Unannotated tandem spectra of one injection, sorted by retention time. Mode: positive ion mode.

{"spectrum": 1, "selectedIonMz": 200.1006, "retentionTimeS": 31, "peak_list": {"127.050": 658, "128.043": 163, "136.081": 132, "148.007": 122, "153.098": 113, "154.104": 157, "156.062": 135, "181.064": 125, "182.093": 219, "200.102": 999}}

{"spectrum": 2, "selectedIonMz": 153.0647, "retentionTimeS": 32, "peak_list": {"135.029": 72, "136.038": 91, "136.075": 72, "137.014": 50, "141.032": 75, "153.064": 999}}

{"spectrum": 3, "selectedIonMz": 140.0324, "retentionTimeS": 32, "peak_list": {"94.027": 184, "112.080": 87, "116.968": 85, "119.008": 121, "122.021": 94, "123.025": 85, "140.033": 999}}

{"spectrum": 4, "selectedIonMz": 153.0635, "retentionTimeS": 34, "peak_list": {"111.963": 107, "117.969": 92, "128.992": 89, "129.023": 48, "153.063": 999}}

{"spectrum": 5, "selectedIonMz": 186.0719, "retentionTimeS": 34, "peak_list": {"95.056": 98, "112.070": 104, "127.044": 122, "128.068": 89, "140.071": 485, "141.955": 72, "143.957": 76, "156.050": 78, "181.960": 76, "186.073": 999}}

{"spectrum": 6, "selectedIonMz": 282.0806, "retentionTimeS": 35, "peak_list": {"136.060": 231, "137.045": 272, "139.120": 57, "152.055": 999, "153.054": 116, "164.068": 51, "167.079": 59, "211.105": 52, "280.112": 55, "282.081": 319}}

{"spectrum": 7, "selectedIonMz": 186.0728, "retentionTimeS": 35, "peak_list": {"81.070": 128, "82.006": 97, "98.058": 132, "114.972": 90, "140.069": 905, "141.070": 101, "143.957": 108, "163.938": 194, "174.991": 121, "186.074": 999}}

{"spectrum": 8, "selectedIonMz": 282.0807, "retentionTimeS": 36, "peak_list": {"135.029": 95, "136.061": 201, "137.044": 465, "139.124": 49, "152.054": 999, "153.062": 72, "181.096": 45, "211.108": 50, "224.089": 38, "282.084": 523}}

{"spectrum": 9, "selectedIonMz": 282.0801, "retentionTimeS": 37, "peak_list": {"96.085": 42, "135.028": 65, "136.062": 90, "137.045": 407, "139.128": 46, "152.054": 999, "153.054": 93, "167.081": 40, "224.124": 43, "266.094": 44}}

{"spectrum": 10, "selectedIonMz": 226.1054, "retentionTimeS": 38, "peak_list": {"83.048": 22, "101.060": 31, "108.044": 82, "126.053": 125, "160.901": 18, "165.793": 19, "208.058": 24, "208.096": 27, "209.073": 17, "226.105": 999}}

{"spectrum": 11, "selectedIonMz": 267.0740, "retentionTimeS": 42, "peak_list": {"81.033": 92, "119.034": 92, "136.058": 999, "137.043": 600, "138.051": 100, "152.057": 193, "164.075": 95, "193.020": 103, "200.033": 106, "231.082": 204}}

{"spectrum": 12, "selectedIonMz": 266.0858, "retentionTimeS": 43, "peak_list": {"136.060": 597, "137.043": 999, "153.023": 78, "161.135": 78, "165.078": 83, "188.037": 83, "194.126": 81, "210.061": 90, "218.094": 83, "239.023": 78}}

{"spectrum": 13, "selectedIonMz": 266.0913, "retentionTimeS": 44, "peak_list": {"122.058": 68, "136.061": 601, "137.044": 999, "149.096": 64, "152.055": 214, "162.022": 68, "191.035": 70, "204.038": 84, "210.070": 76, "266.089": 564}}

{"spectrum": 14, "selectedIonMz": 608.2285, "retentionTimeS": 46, "peak_list": {"138.053": 771, "168.063": 483, "170.079": 169, "197.223": 126, "200.053": 132, "204.104": 119, "214.067": 152, "385.102": 155, "403.136": 999, "572.214": 122}}

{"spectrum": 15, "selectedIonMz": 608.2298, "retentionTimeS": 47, "peak_list": {"126.052": 193, "138.053": 999, "168.062": 773, "182.042": 313, "200.057": 190, "214.072": 186, "287.126": 223, "403.130": 996, "409.185": 210, "608.226": 383}}

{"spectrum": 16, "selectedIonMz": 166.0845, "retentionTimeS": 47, "peak_list": {"91.049": 44, "103.054": 42, "118.008": 49, "120.079": 999, "121.089": 106, "140.031": 47, "144.003": 106, "148.038": 41, "149.046": 80, "166.084": 623}}

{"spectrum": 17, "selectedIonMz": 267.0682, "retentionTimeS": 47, "peak_list": {"117.052": 57, "136.061": 97, "137.044": 999, "152.056": 397, "164.071": 67, "206.083": 73, "206.100": 58, "223.013": 71, "238.100": 66, "265.141": 64}}

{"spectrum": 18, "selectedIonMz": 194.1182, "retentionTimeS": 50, "peak_list": {"84.078": 87, "111.954": 100, "121.085": 89, "148.106": 71, "149.077": 76, "151.952": 73, "152.039": 134, "160.015": 79, "184.003": 110, "194.116": 999}}

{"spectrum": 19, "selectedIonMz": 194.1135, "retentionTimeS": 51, "peak_list": {"84.963": 72, "89.061": 96, "99.007": 70, "123.084": 62, "127.047": 58, "133.082": 80, "159.062": 122, "170.081": 72, "171.008": 58, "194.115": 999}}

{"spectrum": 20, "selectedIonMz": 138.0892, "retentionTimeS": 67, "peak_list": {"79.018": 99, "91.050": 39, "93.069": 66, "138.089": 999}}

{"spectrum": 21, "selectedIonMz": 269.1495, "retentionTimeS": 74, "peak_list": {"141.982": 68, "169.093": 96, "195.068": 79, "197.095": 71, "201.122": 85, "204.007": 71, "209.123": 74, "233.011": 91, "235.075": 82, "269.148": 999}}

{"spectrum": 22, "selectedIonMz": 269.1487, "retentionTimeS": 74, "peak_list": {"83.045": 90, "101.056": 177, "156.063": 82, "164.087": 84, "170.121": 84, "177.004": 76, "204.077": 82, "219.017": 79, "247.040": 90, "269.149": 999}}

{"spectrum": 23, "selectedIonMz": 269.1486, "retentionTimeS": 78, "peak_list": {"111.060": 73, "144.041": 66, "158.112": 64, "163.049": 66, "164.068": 57, "168.060": 59, "186.108": 73, "203.871": 69, "254.067": 82, "269.147": 999}}

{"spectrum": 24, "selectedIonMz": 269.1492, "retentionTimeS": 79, "peak_list": {"151.036": 80, "169.101": 90, "170.095": 52, "195.059": 56, "210.903": 71, "245.894": 58, "251.058": 82, "251.143": 56, "252.084": 56, "269.149": 999}}

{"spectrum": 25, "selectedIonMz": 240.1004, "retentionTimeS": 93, "peak_list": {"103.037": 709, "119.068": 161, "121.050": 91, "148.063": 48, "165.072": 78, "177.073": 999, "178.080": 80, "195.109": 42, "223.080": 173, "240.101": 70}}

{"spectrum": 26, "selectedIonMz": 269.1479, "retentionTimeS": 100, "peak_list": {"155.972": 22, "169.096": 215, "170.083": 18, "178.082": 23, "180.066": 35, "181.099": 18, "201.808": 20, "216.139": 22, "252.097": 18, "269.149": 999}}

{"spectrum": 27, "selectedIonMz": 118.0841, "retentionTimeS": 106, "peak_list": {"118.084": 999}}

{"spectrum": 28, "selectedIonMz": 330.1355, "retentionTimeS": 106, "peak_list": {"160.074": 140, "178.085": 181, "196.096": 294, "224.091": 253, "247.104": 98, "285.147": 179, "293.110": 267, "311.121": 999, "312.122": 215, "330.133": 135}}

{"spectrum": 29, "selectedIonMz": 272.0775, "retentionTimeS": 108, "peak_list": {"138.018": 161, "139.026": 78, "193.037": 82, "217.114": 63, "247.040": 61, "254.063": 999, "254.120": 63, "255.065": 284, "255.100": 100, "260.057": 90}}

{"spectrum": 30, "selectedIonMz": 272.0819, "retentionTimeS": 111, "peak_list": {"86.096": 156, "109.098": 112, "138.018": 177, "145.115": 124, "165.103": 118, "225.125": 112, "252.072": 183, "254.062": 999, "254.122": 103, "255.067": 383}}

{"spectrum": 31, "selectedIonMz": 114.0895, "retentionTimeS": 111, "peak_list": {"90.946": 42, "100.934": 22, "114.090": 999}}

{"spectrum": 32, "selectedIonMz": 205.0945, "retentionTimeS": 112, "peak_list": {"118.061": 79, "130.063": 64, "144.078": 150, "146.059": 352, "170.051": 74, "176.069": 117, "186.050": 90, "188.068": 999, "189.071": 79, "205.097": 166}}

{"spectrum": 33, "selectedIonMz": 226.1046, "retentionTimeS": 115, "peak_list": {"83.048": 63, "101.058": 130, "114.093": 51, "126.053": 267, "128.945": 50, "197.089": 62, "208.052": 53, "208.095": 105, "210.043": 105, "226.106": 999}}

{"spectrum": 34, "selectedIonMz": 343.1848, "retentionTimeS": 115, "peak_list": {"112.073": 174, "174.089": 168, "180.096": 171, "203.104": 141, "243.130": 164, "279.131": 218, "329.075": 141, "341.141": 198, "341.180": 184, "343.187": 999}}

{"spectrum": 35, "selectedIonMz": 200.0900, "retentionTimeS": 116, "peak_list": {"109.066": 54, "123.042": 108, "137.059": 144, "158.963": 39, "165.053": 344, "182.082": 110, "183.062": 732, "184.057": 63, "184.091": 39, "200.088": 999}}

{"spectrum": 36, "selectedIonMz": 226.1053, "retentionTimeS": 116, "peak_list": {"101.056": 36, "120.078": 48, "126.052": 179, "133.058": 49, "136.075": 49, "165.052": 44, "207.099": 42, "209.081": 45, "224.129": 54, "226.108": 999}}

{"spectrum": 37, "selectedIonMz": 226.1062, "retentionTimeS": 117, "peak_list": {"103.055": 38, "126.053": 291, "127.055": 81, "179.085": 76, "182.072": 33, "197.087": 34, "208.094": 54, "209.960": 40, "211.106": 42, "226.104": 999}}

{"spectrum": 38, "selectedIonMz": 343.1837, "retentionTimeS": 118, "peak_list": {"130.084": 72, "183.113": 57, "214.104": 124, "253.125": 64, "325.095": 84, "325.136": 75, "328.208": 81, "341.130": 61, "341.166": 82, "343.183": 999}}

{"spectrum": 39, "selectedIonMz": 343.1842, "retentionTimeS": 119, "peak_list": {"183.113": 67, "224.092": 40, "243.129": 57, "278.104": 45, "305.069": 44, "323.083": 45, "323.162": 42, "324.140": 86, "341.167": 183, "343.184": 999}}

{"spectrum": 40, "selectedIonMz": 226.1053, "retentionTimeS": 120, "peak_list": {"101.059": 97, "126.053": 358, "136.078": 54, "166.097": 51, "168.062": 51, "191.081": 131, "207.119": 51, "208.101": 59, "210.031": 61, "226.107": 999}}

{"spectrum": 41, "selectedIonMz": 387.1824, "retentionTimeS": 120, "peak_list": {"130.081": 88, "152.063": 95, "161.067": 82, "180.069": 79, "212.091": 82, "223.103": 131, "340.115": 100, "385.123": 104, "385.171": 213, "387.184": 999}}

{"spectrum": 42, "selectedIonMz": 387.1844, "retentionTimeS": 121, "peak_list": {"128.070": 89, "137.056": 91, "169.106": 132, "219.067": 91, "222.088": 85, "229.156": 98, "369.179": 93, "385.171": 142, "385.210": 85, "387.186": 999}}

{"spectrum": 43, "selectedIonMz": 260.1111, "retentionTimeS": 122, "peak_list": {"118.046": 53, "126.088": 157, "144.099": 182, "154.085": 136, "199.037": 48, "200.092": 175, "218.099": 330, "219.096": 62, "241.068": 105, "260.111": 999}}

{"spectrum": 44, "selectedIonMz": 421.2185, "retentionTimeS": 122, "peak_list": {"177.071": 128, "214.105": 176, "292.140": 131, "297.059": 138, "304.133": 516, "319.013": 141, "386.121": 141, "398.997": 147, "419.100": 170, "421.217": 999}}

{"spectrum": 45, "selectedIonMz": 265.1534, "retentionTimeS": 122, "peak_list": {"87.041": 94, "140.108": 105, "145.125": 97, "165.102": 149, "191.117": 193, "195.964": 97, "204.093": 146, "207.115": 100, "246.741": 94, "265.152": 999}}

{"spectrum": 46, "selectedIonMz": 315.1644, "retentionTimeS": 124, "peak_list": {"124.108": 465, "142.050": 465, "165.103": 431, "166.085": 579, "171.014": 386, "200.060": 602, "269.100": 511, "278.099": 681, "299.109": 420, "313.177": 999}}

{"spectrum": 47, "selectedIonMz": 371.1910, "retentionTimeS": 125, "peak_list": {"130.083": 85, "190.090": 60, "200.101": 188, "251.095": 76, "268.099": 68, "271.139": 62, "307.176": 59, "353.182": 117, "369.161": 120, "371.188": 999}}

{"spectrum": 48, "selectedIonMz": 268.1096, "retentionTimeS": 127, "peak_list": {"87.042": 77, "103.037": 999, "103.073": 216, "119.069": 211, "147.063": 158, "163.094": 97, "191.089": 94, "221.100": 364, "222.107": 50, "253.126": 56}}

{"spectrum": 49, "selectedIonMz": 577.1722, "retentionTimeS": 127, "peak_list": {"253.066": 206, "289.088": 168, "305.053": 34, "311.069": 999, "312.076": 123, "577.169": 30}}

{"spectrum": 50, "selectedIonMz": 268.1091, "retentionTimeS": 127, "peak_list": {"87.043": 135, "103.037": 999, "103.074": 196, "119.069": 223, "147.063": 236, "163.094": 111, "191.089": 92, "221.100": 434, "222.103": 44, "253.129": 48}}

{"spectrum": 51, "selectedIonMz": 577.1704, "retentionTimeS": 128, "peak_list": {"253.064": 199, "289.088": 254, "311.069": 999, "312.071": 100, "313.072": 32, "577.170": 56}}

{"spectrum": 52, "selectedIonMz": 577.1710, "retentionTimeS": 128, "peak_list": {"253.064": 176, "289.088": 225, "290.091": 34, "311.070": 999, "312.076": 145, "574.225": 38}}

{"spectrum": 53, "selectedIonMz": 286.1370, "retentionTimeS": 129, "peak_list": {"103.037": 999, "103.073": 215, "119.068": 158, "147.064": 220, "221.100": 864, "222.103": 580, "223.105": 119, "231.082": 165, "267.104": 273, "268.110": 325}}

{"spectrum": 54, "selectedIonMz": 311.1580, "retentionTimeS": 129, "peak_list": {"111.054": 105, "196.100": 52, "206.089": 44, "211.103": 167, "212.095": 64, "265.121": 55, "291.067": 62, "309.148": 90, "309.217": 44, "311.158": 999}}

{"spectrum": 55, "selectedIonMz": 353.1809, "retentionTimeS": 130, "peak_list": {"211.074": 104, "253.118": 55, "261.086": 78, "305.052": 166, "329.011": 58, "329.163": 58, "351.087": 55, "351.121": 93, "351.216": 55, "353.178": 999}}

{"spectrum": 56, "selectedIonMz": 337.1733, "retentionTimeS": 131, "peak_list": {"84.957": 94, "190.083": 70, "196.094": 83, "237.122": 78, "303.064": 71, "319.132": 97, "331.058": 94, "335.129": 108, "335.159": 138, "337.174": 999}}

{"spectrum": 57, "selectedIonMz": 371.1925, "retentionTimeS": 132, "peak_list": {"150.089": 17, "168.078": 15, "177.095": 15, "212.098": 18, "270.113": 17, "283.137": 33, "353.177": 30, "354.115": 16, "369.173": 116, "371.191": 999}}

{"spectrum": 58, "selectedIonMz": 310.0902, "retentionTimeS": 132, "peak_list": {"101.059": 695, "164.089": 999, "165.078": 519, "264.085": 656, "274.032": 421, "274.076": 607, "290.106": 480, "293.123": 440, "308.116": 999, "308.144": 910}}

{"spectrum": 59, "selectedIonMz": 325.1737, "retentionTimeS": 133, "peak_list": {"83.048": 36, "125.068": 48, "136.073": 57, "164.070": 246, "165.072": 38, "182.079": 380, "225.122": 183, "281.184": 32, "323.157": 51, "325.173": 999}}

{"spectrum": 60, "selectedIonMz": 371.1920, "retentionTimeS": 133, "peak_list": {"180.070": 22, "211.119": 48, "268.125": 31, "271.133": 28, "283.138": 56, "311.174": 29, "353.185": 52, "355.165": 25, "369.177": 80, "371.192": 999}}

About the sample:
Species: Homo sapiens
Instrument: maXis
Study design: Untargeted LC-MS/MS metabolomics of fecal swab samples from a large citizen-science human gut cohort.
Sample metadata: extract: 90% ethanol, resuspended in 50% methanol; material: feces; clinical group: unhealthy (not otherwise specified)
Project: AmericanGut3K dataset
